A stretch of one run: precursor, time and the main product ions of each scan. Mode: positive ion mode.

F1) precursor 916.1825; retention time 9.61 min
Ion m/z,norm. int.
136.0108,0.07
184.8873,0.08
226.9469,0.15
248.0315,0.08
357.0742,0.08
368.8658,0.07
778.6198,0.14
782.5850,0.10
913.7296,0.07
916.1736,1.00

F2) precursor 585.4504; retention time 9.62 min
Ion m/z,norm. int.
175.0200,0.05
216.9173,0.03
252.2587,0.05
257.1495,0.03
264.2716,0.28
265.2677,0.10
282.2667,0.03
529.3713,0.10
530.3887,0.06
582.6220,0.03
583.4640,0.04
585.4473,1.00

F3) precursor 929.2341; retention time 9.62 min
Ion m/z,norm. int.
135.0004,0.06
184.0640,0.06
226.9576,0.10
290.0063,0.05
290.0361,0.06
326.0609,0.05
356.0641,0.06
429.0780,0.09
929.2301,1.00

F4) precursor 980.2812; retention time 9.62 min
Ion m/z,norm. int.
167.0454,0.27
225.0425,0.24
239.0919,0.56
241.0961,0.17
299.0582,1.00
300.0564,0.18
355.0666,0.63
359.0285,0.57
360.0244,0.24
415.0362,0.29
429.0806,0.39
430.0873,0.16
431.0926,0.16
977.1423,0.20

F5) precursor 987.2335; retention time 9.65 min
Ion m/z,norm. int.
226.9495,0.07
239.0930,0.13
270.9795,0.06
299.0313,0.06
299.0560,0.05
300.0269,0.06
300.0678,0.05
356.0655,0.06
357.0607,0.06
429.0690,0.05
431.0628,0.10
985.0662,0.07
985.2369,1.00
987.2385,0.95

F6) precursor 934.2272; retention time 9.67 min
Ion m/z,norm. int.
929.2336,0.02
930.2263,0.51
931.2253,1.00
932.2271,0.75
934.2269,0.21

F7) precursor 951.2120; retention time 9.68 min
Ion m/z,norm. int.
211.0122,0.13
226.9510,0.19
270.9697,0.12
433.0349,0.11
433.0766,0.41
434.0714,0.15
467.0914,0.18
468.0980,0.23
541.1253,1.00
542.1164,0.53
543.0554,0.13
543.1224,0.30
615.1526,0.23
616.1411,0.14

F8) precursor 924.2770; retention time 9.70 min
Ion m/z,norm. int.
167.0549,0.20
223.0621,0.25
226.9488,0.35
299.0596,0.68
300.0623,0.24
355.0682,1.00
356.0597,0.47
357.0677,0.26
359.0259,0.52
360.0298,0.19
371.0994,0.39
372.1008,0.19
429.0587,0.24
429.0885,0.40

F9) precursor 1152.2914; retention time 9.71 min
Ion m/z,norm. int.
216.9176,0.09
226.9428,0.12
301.0470,0.09
355.0659,0.14
356.0628,0.12
357.0702,0.15
358.9976,0.08
371.0876,0.14
430.0955,0.08
445.0968,0.07
542.1235,0.08
808.5797,0.11
809.5484,0.08
1152.2864,1.00

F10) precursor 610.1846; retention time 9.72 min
Ion m/z,norm. int.
135.0024,0.20
149.0426,0.18
167.0558,0.44
200.9404,0.21
239.0909,0.63
285.0093,0.46
286.0065,0.19
299.0631,0.64
303.0169,0.28
355.0674,1.00
356.0658,0.46
357.0671,0.20
418.9936,0.33
419.9876,0.20

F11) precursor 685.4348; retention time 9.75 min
Ion m/z,norm. int.
682.5831,0.01
685.4351,1.00

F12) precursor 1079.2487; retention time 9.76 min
Ion m/z,norm. int.
216.9275,0.16
226.9523,0.41
299.0509,0.05
299.0736,0.10
355.0630,0.12
356.0552,0.07
371.0959,0.10
421.2305,0.20
430.0943,0.06
431.8856,0.05
808.5953,0.10
840.6419,0.10
1077.2668,0.06
1079.2521,1.00

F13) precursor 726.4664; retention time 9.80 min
Ion m/z,norm. int.
685.4352,1.00
686.4391,0.45
687.4429,0.10

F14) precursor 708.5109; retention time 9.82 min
Ion m/z,norm. int.
200.9577,0.09
439.2124,0.16
495.1969,0.11
495.2648,1.00
496.2680,0.28
551.3269,0.68
552.3293,0.23
553.3206,0.07
607.2974,0.08
607.3923,0.66
608.3906,0.22
663.4521,0.37
664.4460,0.17
665.4615,0.07

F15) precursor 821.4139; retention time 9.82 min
Ion m/z,norm. int.
158.9631,0.12
216.9234,0.06
226.9037,0.05
226.9566,0.10
463.2116,0.07
463.2321,0.07
638.5226,0.06
639.6235,0.05
640.6320,0.05
656.6071,0.06
685.4384,1.00
686.3920,0.23
686.4385,0.36
687.4341,0.13

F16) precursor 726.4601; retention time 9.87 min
Ion m/z,norm. int.
588.5302,0.06
589.5300,0.03
685.2563,0.03
685.4334,1.00
686.4371,0.43
687.4426,0.11

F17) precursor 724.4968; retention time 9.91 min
Ion m/z,norm. int.
588.5253,0.16
589.5224,0.04
685.4333,1.00
686.4346,0.35
687.4442,0.04

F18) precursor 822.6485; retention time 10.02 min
Ion m/z,norm. int.
158.9580,0.03
216.9240,0.03
226.9492,0.09
264.2611,0.03
270.9733,0.02
463.1831,0.03
464.2272,0.03
684.5723,0.03
685.3900,0.04
685.4377,0.08
686.4335,0.06
704.5649,0.04
820.5152,0.03
822.6429,1.00

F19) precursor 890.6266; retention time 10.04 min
Ion m/z,norm. int.
158.9681,0.08
164.9131,0.10
226.9582,0.17
362.9216,0.05
463.2240,0.05
819.5045,0.05
822.4733,0.06
822.6429,1.00
823.5427,0.06
823.6540,0.46
824.4807,0.20
824.5950,0.10
824.6491,0.16
825.4612,0.10

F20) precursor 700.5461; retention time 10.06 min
Ion m/z,norm. int.
158.9637,0.17
226.9520,0.66
294.9341,0.09
362.9258,0.07
430.9132,0.06
632.4435,0.06
632.4937,0.16
632.5588,1.00
632.6367,0.04
633.4486,0.08
633.5438,0.31
634.5662,0.20
635.5917,0.05
665.2409,0.07

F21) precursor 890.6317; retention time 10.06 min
Ion m/z,norm. int.
158.9610,0.09
164.9197,0.07
216.9232,0.12
226.9289,0.07
226.9509,0.16
270.9773,0.05
463.2129,0.06
822.4974,0.10
822.6404,1.00
823.4705,0.06
823.6381,0.55
824.4896,0.19
824.6628,0.11
825.5131,0.07

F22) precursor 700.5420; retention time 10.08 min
Ion m/z,norm. int.
158.9390,0.02
158.9643,0.10
226.9487,0.42
227.9565,0.05
294.9172,0.03
344.2486,0.03
398.3133,0.03
632.5569,1.00
633.5624,0.51
634.4664,0.04
634.5690,0.25
635.3437,0.03
635.5733,0.04
654.5385,0.03

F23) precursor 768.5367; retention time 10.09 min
Ion m/z,norm. int.
158.9627,0.12
226.9514,0.26
294.9308,0.04
632.2938,0.02
632.3713,0.03
632.5540,1.00
633.3878,0.03
633.4357,0.04
633.5598,0.54
634.4792,0.04
634.5679,0.20
635.5238,0.04
635.5735,0.04

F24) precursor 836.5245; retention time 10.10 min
Ion m/z,norm. int.
146.9796,0.10
158.9242,0.08
158.9641,0.59
184.0746,0.07
226.9492,1.00
294.9429,0.05
362.9138,0.06
430.9170,0.05
632.5513,0.30
633.5540,0.26
634.5665,0.06
776.5307,0.06
832.6802,0.07
833.6673,0.09

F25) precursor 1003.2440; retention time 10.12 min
Ion m/z,norm. int.
223.0670,0.04
226.9508,0.08
299.0630,0.05
355.0685,0.12
356.0577,0.07
357.0604,0.04
359.0229,0.08
360.0233,0.04
371.0951,0.06
372.1002,0.04
373.0833,0.05
429.0891,0.03
431.0867,0.03
1003.2467,1.00

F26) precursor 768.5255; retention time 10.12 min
Ion m/z,norm. int.
158.9604,0.03
226.9547,0.12
244.9814,0.02
362.8326,0.02
362.9267,0.02
632.3485,0.02
632.5588,1.00
633.4958,0.11
633.5598,0.40
634.5638,0.20
635.5630,0.02

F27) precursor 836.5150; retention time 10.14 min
Ion m/z,norm. int.
158.9629,0.64
226.9141,0.10
226.9506,1.00
294.9387,0.09
300.2632,0.05
632.4680,0.06
632.5442,0.23
633.5497,0.09
633.5789,0.08
634.5721,0.07
832.6080,0.10
832.6533,0.14
833.6736,0.16
834.6730,0.10

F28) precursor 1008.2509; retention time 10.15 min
Ion m/z,norm. int.
129.9893,0.02
226.9486,0.09
632.5589,0.05
806.6437,0.05
807.6414,0.02
808.5635,0.03
1003.2521,0.07
1004.0523,0.05
1004.2457,0.50
1005.0164,0.04
1005.2472,1.00
1006.0116,0.05
1006.2422,0.65
1008.2446,0.25

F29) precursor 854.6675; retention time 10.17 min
Ion m/z,norm. int.
158.9536,0.06
216.9266,0.07
218.9191,0.05
226.9539,0.13
243.9393,0.04
294.9396,0.05
685.5956,0.06
854.6703,1.00

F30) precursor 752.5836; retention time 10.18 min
Ion m/z,norm. int.
158.9630,0.08
200.9515,0.06
617.5158,0.13
618.5399,0.06
684.4301,0.07
684.5039,0.13
684.5839,1.00
685.4680,0.09
685.5535,0.18
685.5976,0.40
686.5436,0.07
686.6078,0.12
687.6004,0.13
710.4096,0.07

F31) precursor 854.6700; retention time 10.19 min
Ion m/z,norm. int.
107.9621,0.04
158.9624,0.09
176.0677,0.04
226.9526,0.07
227.9477,0.04
284.9046,0.04
632.5661,0.06
684.6076,0.05
852.6461,0.04
854.6694,1.00

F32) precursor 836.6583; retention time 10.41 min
Ion m/z,norm. int.
146.9823,0.18
158.9569,0.14
184.0684,0.07
226.9510,0.49
362.9303,0.19
430.9121,0.08
632.5728,0.07
652.6218,0.08
704.5979,0.06
775.5287,0.06
833.6808,0.07
834.6036,0.06
834.6772,0.09
836.6648,1.00

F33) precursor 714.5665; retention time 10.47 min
Ion m/z,norm. int.
135.0023,0.06
226.9522,0.06
242.0087,0.05
383.0511,0.05
643.5338,0.18
644.5375,0.14
646.4238,0.08
646.5762,1.00
647.4460,0.06
647.5771,0.69
648.5768,0.17
649.5776,0.06
711.4350,0.05

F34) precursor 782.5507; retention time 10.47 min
Ion m/z,norm. int.
146.9871,0.09
158.9556,0.05
184.0757,0.18
216.9224,0.06
226.9482,0.08
515.1287,0.04
643.5353,0.08
646.5673,1.00
647.4789,0.13
647.5793,0.39
648.5787,0.12
723.4795,0.04
723.5146,0.04
779.4777,0.04

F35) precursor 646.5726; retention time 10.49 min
Ion m/z,norm. int.
218.9229,0.07
226.9567,0.07
252.2747,0.06
264.2727,0.08
282.2720,0.06
643.6185,0.06
646.5704,1.00

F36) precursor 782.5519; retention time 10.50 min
Ion m/z,norm. int.
109.1050,0.05
146.9834,0.09
184.0737,0.49
226.9511,0.09
442.8617,0.06
643.4780,0.05
646.4259,0.12
646.5699,1.00
647.5800,0.48
648.2899,0.05
648.5827,0.17
716.3702,0.05
723.5115,0.05

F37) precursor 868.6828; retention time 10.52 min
Ion m/z,norm. int.
158.9590,0.04
226.9532,0.21
227.1342,0.04
284.9661,0.04
362.9302,0.07
866.6487,0.04
868.6807,1.00

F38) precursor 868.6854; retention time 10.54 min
Ion m/z,norm. int.
135.0029,0.05
158.9619,0.08
184.8822,0.04
200.9512,0.04
216.9197,0.04
226.9499,0.23
260.9330,0.05
294.9407,0.05
362.9114,0.04
362.9404,0.04
392.8769,0.05
632.5574,0.05
672.6005,0.04
868.6838,1.00

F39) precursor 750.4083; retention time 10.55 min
Ion m/z,norm. int.
226.9426,0.07
270.9673,0.06
616.5615,0.14
678.6013,0.06
709.2198,0.08
709.3791,1.00
710.2215,0.05
710.2606,0.07
710.3815,0.38
711.3036,0.10
711.3826,0.62
712.3147,0.06
712.3801,0.20
713.3774,0.05

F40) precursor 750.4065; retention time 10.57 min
Ion m/z,norm. int.
362.9136,0.04
544.2563,0.06
616.5500,0.13
617.5652,0.05
678.6086,0.07
693.3547,0.05
709.2812,0.14
709.3801,1.00
710.3824,0.42
711.3746,0.41
712.2274,0.06
712.3292,0.05
712.3788,0.27
713.4056,0.06

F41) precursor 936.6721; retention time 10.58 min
Ion m/z,norm. int.
134.9950,0.07
158.9646,0.11
226.9488,0.47
294.9100,0.10
294.9489,0.08
362.9232,0.09
430.9142,0.14
460.8835,0.08
532.9630,0.06
868.4880,0.11
868.6894,1.00
869.6794,0.50
870.6277,0.08
870.7156,0.11

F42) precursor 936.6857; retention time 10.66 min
Ion m/z,norm. int.
158.9680,0.13
218.9035,0.05
226.9213,0.06
226.9513,0.26
362.9326,0.08
378.9999,0.05
430.8971,0.05
868.4782,0.05
868.5793,0.17
868.6859,1.00
869.6063,0.09
869.7003,0.45
870.6864,0.19
890.6476,0.05

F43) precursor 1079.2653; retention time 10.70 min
Ion m/z,norm. int.
223.0586,0.05
226.9482,0.15
270.9792,0.05
299.0676,0.08
356.0692,0.05
357.0634,0.09
362.9189,0.06
371.1012,0.05
373.0812,0.06
430.9157,0.09
432.0853,0.06
1077.0775,0.06
1077.2716,0.91
1079.2644,1.00

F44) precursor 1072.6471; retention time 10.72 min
Ion m/z,norm. int.
223.0651,0.21
226.9571,0.20
239.0943,0.25
299.0616,0.36
355.0653,1.00
356.0740,0.20
357.0650,0.29
359.0285,0.57
371.1041,0.44
373.0816,0.37
429.0821,0.38
430.0842,0.18
868.6857,0.56
869.6782,0.22

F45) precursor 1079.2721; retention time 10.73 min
Ion m/z,norm. int.
226.9508,0.07
299.0530,0.04
299.0698,0.04
355.0237,0.04
355.0676,0.11
356.0721,0.07
357.0595,0.05
371.0941,0.03
374.1093,0.03
429.0943,0.04
808.5663,0.04
1076.9772,0.06
1077.2662,0.88
1079.2660,1.00

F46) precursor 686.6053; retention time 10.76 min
Ion m/z,norm. int.
156.9834,0.03
226.9545,0.08
338.0506,0.03
381.3458,0.04
545.3340,0.03
616.5789,0.03
617.5289,0.04
617.5739,0.04
619.4193,0.05
619.5303,0.07
620.5056,0.04
620.5474,0.06
668.5945,0.04
686.6069,1.00

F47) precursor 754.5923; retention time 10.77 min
Ion m/z,norm. int.
226.9520,0.03
619.4762,0.04
619.5094,0.04
620.5314,0.05
686.4471,0.03
686.6040,1.00
687.4487,0.05
687.5418,0.11
687.6042,0.44
688.5365,0.03
688.6068,0.15
710.3786,0.03
711.3484,0.04
711.3729,0.04

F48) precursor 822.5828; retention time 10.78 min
Ion m/z,norm. int.
226.9502,0.04
381.1031,0.03
463.2229,0.06
685.4583,0.03
686.4099,0.03
686.4526,0.09
686.6040,1.00
687.4597,0.04
687.6162,0.51
688.4980,0.04
688.5394,0.07
688.6093,0.22
689.6285,0.03
820.6750,0.06

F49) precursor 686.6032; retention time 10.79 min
Ion m/z,norm. int.
158.9670,0.02
226.9456,0.01
302.2023,0.02
450.9952,0.01
618.5083,0.01
619.5203,0.08
620.4251,0.01
620.5136,0.05
621.5344,0.02
684.5803,0.01
686.6030,1.00

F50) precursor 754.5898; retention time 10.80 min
Ion m/z,norm. int.
619.5004,0.03
619.5334,0.02
620.5456,0.02
686.4161,0.02
686.6011,1.00
687.6135,0.46
688.6180,0.13
689.5956,0.03
689.6395,0.02
711.3805,0.02

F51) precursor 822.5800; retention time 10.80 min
Ion m/z,norm. int.
226.9185,0.02
226.9503,0.04
286.9540,0.02
463.2077,0.03
619.5303,0.02
686.4056,0.05
686.6061,1.00
687.4658,0.02
687.6080,0.61
688.5318,0.02
688.6140,0.17
689.6343,0.04
820.4917,0.03
820.6603,0.03

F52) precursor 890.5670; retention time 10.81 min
Ion m/z,norm. int.
158.9631,0.88
159.9660,0.06
226.9480,1.00
686.4445,0.06
686.5830,0.32
686.6074,0.28
687.4885,0.04
687.5239,0.04
687.6057,0.11
688.5665,0.05
688.6210,0.05
821.6790,0.04
822.6756,0.04
824.6902,0.04

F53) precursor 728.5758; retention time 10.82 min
Ion m/z,norm. int.
344.2444,0.03
660.5878,1.00
661.5916,0.28
662.5955,0.12
682.5632,0.02
685.3740,0.03
685.4235,0.06
686.4443,0.04

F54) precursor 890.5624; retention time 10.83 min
Ion m/z,norm. int.
158.9290,0.10
158.9621,0.74
159.9726,0.03
226.8909,0.03
226.9472,1.00
227.9524,0.04
660.5767,0.03
686.4408,0.03
686.6111,0.26
687.4677,0.03
687.5283,0.04
687.6127,0.19
688.6045,0.06
824.6535,0.03

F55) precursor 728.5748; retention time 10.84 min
Ion m/z,norm. int.
660.5878,1.00
661.4420,0.03
661.4735,0.03
661.5947,0.36
662.5988,0.11
663.5991,0.02
682.5782,0.03
685.4358,0.04
686.4166,0.03

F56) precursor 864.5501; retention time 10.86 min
Ion m/z,norm. int.
106.9673,0.03
158.9632,1.00
226.9494,0.82
227.9565,0.06
376.9342,0.03
660.5011,0.07
660.5964,0.43
661.5955,0.20
662.5963,0.10
686.6083,0.05
739.5459,0.03

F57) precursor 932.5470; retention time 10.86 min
Ion m/z,norm. int.
158.9628,0.25
162.0461,0.02
226.9493,1.00
227.9510,0.05
228.0202,0.02
294.9417,0.10
660.5941,0.15
661.4851,0.03
661.5282,0.04
661.5989,0.06
662.6013,0.05
663.5713,0.02
868.6885,0.10

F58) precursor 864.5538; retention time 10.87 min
Ion m/z,norm. int.
158.9642,0.96
159.9637,0.05
160.9669,0.03
203.0558,0.03
226.9517,1.00
227.9514,0.05
660.4783,0.04
660.5827,0.43
661.4742,0.04
661.5638,0.19
661.6057,0.11
662.5476,0.04
662.5964,0.03
663.5872,0.04

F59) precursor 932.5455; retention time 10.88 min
Ion m/z,norm. int.
158.9643,0.39
226.9505,1.00
227.9619,0.03
228.9480,0.03
294.9393,0.14
660.5416,0.04
660.5963,0.18
661.5928,0.06
682.5851,0.03
868.6832,0.09

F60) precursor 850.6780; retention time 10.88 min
Ion m/z,norm. int.
158.9661,0.07
170.9842,0.04
216.9281,0.05
226.9550,0.11
713.5889,0.04
850.6772,1.00

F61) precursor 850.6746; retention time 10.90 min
Ion m/z,norm. int.
184.9925,0.05
213.0053,0.08
216.9211,0.05
226.9555,0.08
450.2061,0.05
660.6004,0.07
686.6049,0.06
850.6704,1.00

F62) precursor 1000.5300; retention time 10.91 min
Ion m/z,norm. int.
158.9611,0.32
226.9514,1.00
227.9565,0.02
294.9353,0.11
362.9257,0.07
660.5830,0.09
661.5428,0.03
661.5918,0.04
868.6912,0.04
998.7115,0.05

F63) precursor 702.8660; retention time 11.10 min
Ion m/z,norm. int.
158.9617,0.32
226.9490,1.00
227.9577,0.10
229.9953,0.04
292.2106,0.04
294.9134,0.05
294.9418,0.06
362.9284,0.12
430.9127,0.06

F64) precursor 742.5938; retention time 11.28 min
Ion m/z,norm. int.
130.9562,0.06
134.9893,0.08
135.0060,0.06
177.0701,0.05
200.9507,0.23
226.9486,0.13
268.9535,0.09
270.9624,0.07
336.9241,0.07
402.9570,0.06
674.6051,1.00
675.4930,0.06
675.5969,0.23
676.6137,0.11

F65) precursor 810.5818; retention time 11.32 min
Ion m/z,norm. int.
135.0021,0.07
146.9809,0.08
184.0755,0.10
226.9520,0.08
270.9719,0.06
603.5217,0.04
625.5214,0.08
626.5211,0.05
674.4949,0.12
674.6051,1.00
675.4920,0.05
675.6078,0.53
676.6024,0.11
808.5881,0.06

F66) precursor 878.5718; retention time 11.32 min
Ion m/z,norm. int.
135.0106,0.04
158.9647,0.50
200.9494,0.06
226.9503,1.00
270.9876,0.13
603.5388,0.04
625.4758,0.06
625.5222,0.04
674.5706,0.17
674.6125,0.19
675.6138,0.13
676.6036,0.04
808.5895,0.11
810.6429,0.05

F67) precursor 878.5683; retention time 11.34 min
Ion m/z,norm. int.
146.9811,0.07
158.9637,0.81
159.9652,0.08
226.9500,1.00
270.9727,0.11
338.9572,0.04
362.9358,0.05
418.9931,0.04
674.6082,0.45
675.5985,0.22
676.5870,0.07
676.6219,0.07
750.4526,0.04
808.5421,0.06

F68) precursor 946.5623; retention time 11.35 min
Ion m/z,norm. int.
158.9630,0.49
176.9760,0.02
226.8830,0.03
226.9517,1.00
227.9561,0.04
270.9874,0.03
294.9359,0.12
625.5023,0.04
670.6176,0.03
671.6159,0.04
674.6133,0.17
675.5621,0.03
675.6049,0.07
808.5804,0.03

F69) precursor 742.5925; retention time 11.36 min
Ion m/z,norm. int.
671.6176,0.04
674.4070,0.03
674.4745,0.07
674.6047,1.00
675.6071,0.42
676.6130,0.14
677.6111,0.03

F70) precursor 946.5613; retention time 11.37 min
Ion m/z,norm. int.
146.9834,0.04
158.9306,0.02
158.9639,0.40
226.9506,1.00
227.9545,0.05
228.9527,0.04
294.9379,0.06
670.5831,0.02
674.6010,0.14
675.6150,0.06
882.6887,0.03
882.7274,0.03

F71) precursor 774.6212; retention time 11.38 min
Ion m/z,norm. int.
135.0003,0.04
158.9627,0.09
184.0559,0.04
226.9489,0.20
322.9297,0.05
706.5557,0.09
706.6305,1.00
707.5258,0.08
707.6366,0.30
708.6226,0.05
708.6668,0.06
709.6290,0.05
728.6072,0.07
772.6070,0.05

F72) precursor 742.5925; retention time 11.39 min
Ion m/z,norm. int.
670.6057,0.02
671.6022,0.02
671.6360,0.03
674.4512,0.04
674.6027,1.00
675.6105,0.47
676.6144,0.12
677.6044,0.03
696.5781,0.02

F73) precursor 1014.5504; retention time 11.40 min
Ion m/z,norm. int.
158.9639,0.31
226.9502,1.00
227.9554,0.04
294.9369,0.11
362.9234,0.07
670.6293,0.02
674.6057,0.06
675.6045,0.05
676.6187,0.03
1012.7531,0.02

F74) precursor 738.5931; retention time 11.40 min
Ion m/z,norm. int.
670.4802,0.03
670.6132,0.44
671.6089,0.18
672.6232,0.12
673.6099,0.02
674.3763,0.02
674.4336,0.05
674.6050,1.00
675.5490,0.03
675.6017,0.04
675.6498,0.02

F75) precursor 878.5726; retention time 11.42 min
Ion m/z,norm. int.
146.9773,0.02
158.9646,0.96
159.9656,0.03
226.9516,1.00
227.9480,0.03
283.2563,0.02
625.5062,0.05
670.6403,0.04
674.4577,0.03
674.5044,0.03
674.6046,0.56
675.6072,0.14
676.6114,0.05
808.5716,0.03

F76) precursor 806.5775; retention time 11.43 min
Ion m/z,norm. int.
146.9771,0.05
158.9694,0.03
184.0771,0.03
625.5176,0.05
626.5189,0.03
656.6024,0.03
670.4882,0.06
670.6116,0.35
671.6207,0.21
672.6185,0.05
674.4414,0.07
674.6049,1.00
675.6051,0.14
749.5168,0.03

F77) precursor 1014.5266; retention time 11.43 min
Ion m/z,norm. int.
158.9619,0.25
226.9503,1.00
227.9605,0.06
228.9588,0.03
294.9368,0.11
362.9140,0.06
670.6152,0.05
674.5796,0.06
675.6291,0.03
676.5889,0.02
808.5818,0.02
882.6387,0.04
1012.7385,0.05

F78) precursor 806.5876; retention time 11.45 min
Ion m/z,norm. int.
146.9798,0.08
158.9577,0.05
226.9520,0.06
625.5048,0.07
670.6095,0.45
671.5369,0.05
671.6090,0.25
672.6234,0.10
674.4743,0.05
674.6010,1.00
675.5245,0.04
675.6016,0.15
749.4760,0.04
749.5200,0.06

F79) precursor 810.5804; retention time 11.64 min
Ion m/z,norm. int.
134.9992,0.06
146.9798,0.23
200.9588,0.08
226.9538,0.06
270.9680,0.09
671.6196,0.06
674.4447,0.06
674.6059,1.00
675.6054,0.42
676.5671,0.07
676.6174,0.17
749.4677,0.08
749.5134,0.05
808.5952,0.07

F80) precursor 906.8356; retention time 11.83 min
Ion m/z,norm. int.
158.9632,0.16
226.9510,1.00
231.0447,0.05
270.9790,0.06
294.9286,0.14
294.9436,0.16
362.9261,0.25
430.9088,0.19
474.9474,0.06
498.8970,0.14
500.9750,0.05

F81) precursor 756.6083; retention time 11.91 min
Ion m/z,norm. int.
146.9697,0.03
158.9625,0.05
226.9430,0.04
281.0009,0.03
348.9995,0.03
454.3567,0.03
688.4593,0.04
688.6166,1.00
689.6148,0.42
690.5848,0.09
690.6321,0.13
691.5822,0.04
691.6270,0.06
710.5962,0.03

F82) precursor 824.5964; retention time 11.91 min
Ion m/z,norm. int.
162.9806,0.04
226.9319,0.05
226.9538,0.08
270.9781,0.08
356.9560,0.04
688.4795,0.09
688.6151,1.00
689.6255,0.51
690.4679,0.04
690.5536,0.06
690.6304,0.19
691.6377,0.05

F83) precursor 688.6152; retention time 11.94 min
Ion m/z,norm. int.
158.9769,0.04
213.0073,0.04
226.9499,0.07
416.9742,0.04
454.9215,0.03
685.4163,0.17
686.3668,0.07
686.4282,0.13
688.6138,1.00

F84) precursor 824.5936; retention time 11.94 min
Ion m/z,norm. int.
200.9497,0.03
226.9446,0.03
294.9690,0.02
415.0022,0.02
674.5690,0.03
686.4377,0.03
688.4207,0.03
688.4744,0.04
688.6141,1.00
689.3393,0.04
689.6183,0.47
690.6318,0.18
691.6407,0.07
775.2572,0.02

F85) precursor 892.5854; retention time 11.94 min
Ion m/z,norm. int.
158.9063,0.05
158.9622,1.00
200.9499,0.05
222.0415,0.05
226.9048,0.08
226.9511,1.00
227.9621,0.04
429.0988,0.04
688.5447,0.08
688.6205,0.37
689.5733,0.07
689.6241,0.16
690.5520,0.05
690.6130,0.10

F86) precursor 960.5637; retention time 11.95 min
Ion m/z,norm. int.
158.9329,0.03
158.9633,0.36
226.9479,1.00
227.9511,0.05
228.9576,0.03
239.0968,0.03
294.9354,0.21
420.9720,0.03
516.8568,0.03
688.6111,0.18
689.5898,0.08
690.6252,0.04
760.5142,0.03
896.6887,0.04

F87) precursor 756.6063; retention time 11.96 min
Ion m/z,norm. int.
226.9498,0.03
688.6160,1.00
689.4526,0.03
689.4949,0.03
689.6181,0.42
690.6251,0.15
691.6364,0.05
710.6138,0.03

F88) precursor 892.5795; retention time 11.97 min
Ion m/z,norm. int.
158.9619,1.00
160.9632,0.04
167.0492,0.05
216.9220,0.04
226.9483,0.85
295.0809,0.04
299.0659,0.05
688.4578,0.04
688.5280,0.09
688.6134,0.35
689.5452,0.05
689.6127,0.24
690.4631,0.04
690.5944,0.04

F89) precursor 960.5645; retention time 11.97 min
Ion m/z,norm. int.
158.9636,0.42
226.9493,1.00
227.9543,0.04
294.9348,0.16
294.9894,0.02
688.5450,0.03
688.6141,0.10
689.5432,0.02
689.6165,0.08
896.6243,0.03
896.7296,0.04
897.7255,0.03

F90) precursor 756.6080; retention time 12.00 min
Ion m/z,norm. int.
344.2553,0.02
688.4214,0.02
688.6182,1.00
689.6233,0.46
690.6278,0.18
691.6281,0.04
710.6005,0.06

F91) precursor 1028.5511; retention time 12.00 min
Ion m/z,norm. int.
158.9329,0.02
158.9630,0.12
226.9500,1.00
227.9495,0.04
294.9350,0.11
362.9196,0.07
378.9058,0.02
688.5627,0.03
688.6209,0.09
689.6271,0.06

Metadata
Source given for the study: animalia
Acquired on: maXis
Preparation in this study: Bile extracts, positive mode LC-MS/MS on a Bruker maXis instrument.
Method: positive mode LC-MS/MS, maXis
Material: bile
Project: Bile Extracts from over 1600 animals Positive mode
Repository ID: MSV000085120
